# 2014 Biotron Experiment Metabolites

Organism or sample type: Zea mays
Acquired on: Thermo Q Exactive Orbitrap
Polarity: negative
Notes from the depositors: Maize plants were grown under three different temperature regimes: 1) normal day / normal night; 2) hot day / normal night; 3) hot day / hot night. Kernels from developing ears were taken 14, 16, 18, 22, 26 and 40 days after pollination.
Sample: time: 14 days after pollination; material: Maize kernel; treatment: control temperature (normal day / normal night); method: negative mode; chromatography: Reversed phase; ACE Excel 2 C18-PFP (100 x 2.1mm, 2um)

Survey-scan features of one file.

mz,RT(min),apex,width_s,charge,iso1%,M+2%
118.016,0.07,1.1e7,1,-,-,-
93.020,0.07,3.1e6,1,-,-,-
136.027,0.07,2.8e6,1,-,-,-
117.021,0.07,2.7e6,1,-,-,-
108.032,0.07,2.2e6,1,-,-,-
107.036,0.07,1.8e6,1,-,-,-
132.032,0.07,1.4e6,1,-,-,-
135.043,0.07,1.4e6,1,-,-,-
90.010,0.07,1.4e6,1,-,-,-
111.031,0.07,1.3e6,1,-,-,-
142.016,0.07,1.3e6,1,-,-,-
94.004,0.07,1.2e6,1,-,-,-
145.027,0.07,1.2e6,1,-,-,-
112.015,0.07,1.2e6,1,-,-,-
120.032,0.07,1.0e6,1,-,-,-
109.016,0.07,9.3e5,1,-,-,-
150.053,0.07,9.0e5,2,-,-,-
150.042,0.07,7.7e5,1,-,-,-
135.032,0.07,6.9e5,1,-,-,-
133.027,0.07,6.7e5,1,-,-,-
131.036,0.07,6.4e5,1,-,-,-
106.041,0.07,6.3e5,2,-,-,-
121.016,0.07,6.2e5,1,-,-,-
134.047,0.07,5.9e5,2,-,-,-
144.032,0.07,5.2e5,1,-,-,-
123.031,0.07,5.2e5,1,-,-,-
116.928,0.08,8.5e6,1,-,-,-
738.506,0.08,2.6e6,1,1,46,-
102.957,0.08,1.2e6,1,-,-,-
88.003,0.08,6.1e5,3,-,-,-
132.868,0.08,5.1e5,1,-,-,-
190.928,0.09,8.1e6,1,1,3,4
187.929,0.09,6.3e6,1,1,10,2
146.939,0.09,5.5e6,1,1,2,-
143.939,0.09,3.6e6,1,1,10,2
180.973,0.09,1.7e6,33,-,-,-
180.900,0.09,1.4e6,1,-,-,-
184.929,0.09,1.4e6,1,-,-,-
258.916,0.09,1.3e6,2,-,-,-
140.939,0.09,1.0e6,1,-,-,-
136.910,0.09,9.2e5,1,-,-,-
308.864,0.09,9.1e5,1,-,-,-
326.903,0.09,7.4e5,2,-,-,-
336.859,0.09,6.4e5,1,-,-,-
102.949,0.09,6.1e5,1,-,-,-
255.916,0.09,5.5e5,1,-,-,-
174.956,0.10,3.9e6,32,1,4,-
100.004,0.12,7.6e5,13,1,4,-
112.999,0.12,1.0e6,39,-,-,-
92.025,0.15,7.0e5,10,-,-,-
91.003,0.18,4.0e6,7,-,-,-
88.988,0.21,5.5e6,7,-,-,-
91.003,0.22,4.3e6,2,-,-,-
91.003,0.30,4.7e6,6,-,-,-
242.943,0.33,9.8e5,32,-,-,-
88.988,0.37,6.3e6,13,-,-,-
91.003,0.38,4.8e6,1,-,-,-
91.003,0.41,4.7e6,2,-,-,-
198.936,0.45,1.2e6,32,1,3,-
164.957,0.45,6.0e5,32,-,-,-
248.960,0.46,7.0e5,32,-,-,-
112.986,0.49,8.4e6,33,-,-,-
91.003,0.49,5.0e6,5,-,-,-
96.969,0.50,7.6e5,33,-,-,-
172.937,0.52,5.3e5,32,-,-,-
200.965,0.56,1.1e6,30,-,-,-
91.003,0.57,5.1e6,5,-,-,-
88.988,0.58,6.9e6,7,1,2,1
156.975,0.59,7.8e5,29,-,-,-
294.953,0.62,6.9e5,3,1,15,11
170.833,0.62,6.4e5,2,1,6,50
226.966,0.63,3.1e6,5,-,-,-
148.949,0.64,6.9e5,4,1,12,50
156.963,0.64,1.4e6,4,1,11,14
340.946,0.64,1.2e6,4,1,32,30
290.948,0.65,6.4e5,4,1,14,-
454.927,0.65,5.2e5,3,-,-,-
386.939,0.67,5.7e6,3,1,40,40
262.930,0.67,1.2e6,4,1,26,55
500.919,0.67,8.8e5,2,-,-,-
270.943,0.67,7.5e5,4,1,26,-
472.925,0.67,7.0e5,2,-,-,-
502.918,0.67,6.1e5,2,1,40,20
474.921,0.67,5.7e5,3,1,45,36
130.984,0.67,3.7e6,5,1,1,16
114.989,0.67,8.0e5,5,1,13,16
272.959,0.68,3.1e7,3,1,30,27
244.964,0.68,2.4e6,3,1,23,49
288.937,0.68,8.4e5,5,1,15,14
276.954,0.68,5.6e5,3,1,7,-
158.979,0.68,3.1e7,5,1,11,14
470.900,0.68,5.3e5,1,1,42,49
178.977,0.69,3.2e6,1,-,-,-
180.973,0.69,1.8e6,1,1,3,-
206.973,0.69,1.2e6,1,-,-,-
152.978,0.69,1.1e6,1,-,-,-
356.920,0.69,1.0e6,2,1,28,37
554.862,0.69,8.4e5,1,1,47,58
424.908,0.69,6.2e5,2,1,37,39
242.940,0.69,7.8e6,2,-,-,-
